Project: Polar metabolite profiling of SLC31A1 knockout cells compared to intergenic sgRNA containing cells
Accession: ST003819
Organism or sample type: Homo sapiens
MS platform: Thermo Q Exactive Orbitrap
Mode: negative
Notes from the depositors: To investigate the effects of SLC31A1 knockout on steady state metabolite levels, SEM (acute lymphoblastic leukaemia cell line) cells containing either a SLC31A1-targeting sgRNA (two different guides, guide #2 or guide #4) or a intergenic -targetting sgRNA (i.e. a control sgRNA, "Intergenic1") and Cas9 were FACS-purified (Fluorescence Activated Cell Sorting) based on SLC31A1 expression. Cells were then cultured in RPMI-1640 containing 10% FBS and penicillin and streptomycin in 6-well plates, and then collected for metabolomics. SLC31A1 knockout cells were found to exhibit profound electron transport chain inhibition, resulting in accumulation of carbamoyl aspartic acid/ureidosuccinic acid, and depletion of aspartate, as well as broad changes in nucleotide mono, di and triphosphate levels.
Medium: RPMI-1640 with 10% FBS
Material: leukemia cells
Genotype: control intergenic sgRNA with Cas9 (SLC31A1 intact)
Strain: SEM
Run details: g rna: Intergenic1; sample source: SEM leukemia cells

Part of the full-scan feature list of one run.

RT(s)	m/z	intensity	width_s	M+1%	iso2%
328	243.051	6.5e5	9	-	-
328	229.035	5.9e5	18	-	-
329	273.999	5.7e5	7	-	-
329	229.011	5.5e5	8	-	-
329	148.033	5.5e5	10	-	-
329	261.989	5.2e5	8	-	-
330	394.764	1.6e6	9	-	-
330	170.019	6.0e5	7	-	-
330	135.030	5.5e5	21	-	-
331	80.965	8.9e5	16	-	-
331	494.889	6.7e5	39	-	-
333	259.046	1.0e6	17	-	-
333	165.019	3.5e5	10	-	-
335	315.035	6.9e5	20	-	-
335	258.990	4.4e5	23	-	-
336	395.046	6.4e5	23	-	-
336	260.969	5.7e5	29	-	-
336	246.985	3.5e5	7	-	-
336	157.062	3.4e5	7	-	-
337	153.993	1.1e6	10	-	-
337	154.051	3.9e5	10	-	-
338	245.030	9.3e5	11	-	-
338	255.233	8.2e5	23	-	-
338	336.065	6.8e5	18	-	-
339	105.019	5.2e5	26	-	-
339	230.995	4.2e5	16	-	-
340	153.946	4.3e5	36	-	-
340	174.002	4.2e5	6	-	-
341	285.025	4.6e5	17	-	-
341	184.024	4.0e5	15	-	-
341	182.995	3.1e5	10	-	-
343	426.954	4.9e5	54	-	-
343	323.982	3.7e5	13	-	-
344	179.995	4.6e5	20	-	-
345	154.963	1.2e6	11	-	-
345	154.003	7.5e5	15	-	-
345	201.021	5.2e5	10	-	-
345	116.035	4.9e5	31	-	-
345	395.757	4.0e5	33	-	-
345	95.980	4.0e5	9	-	-
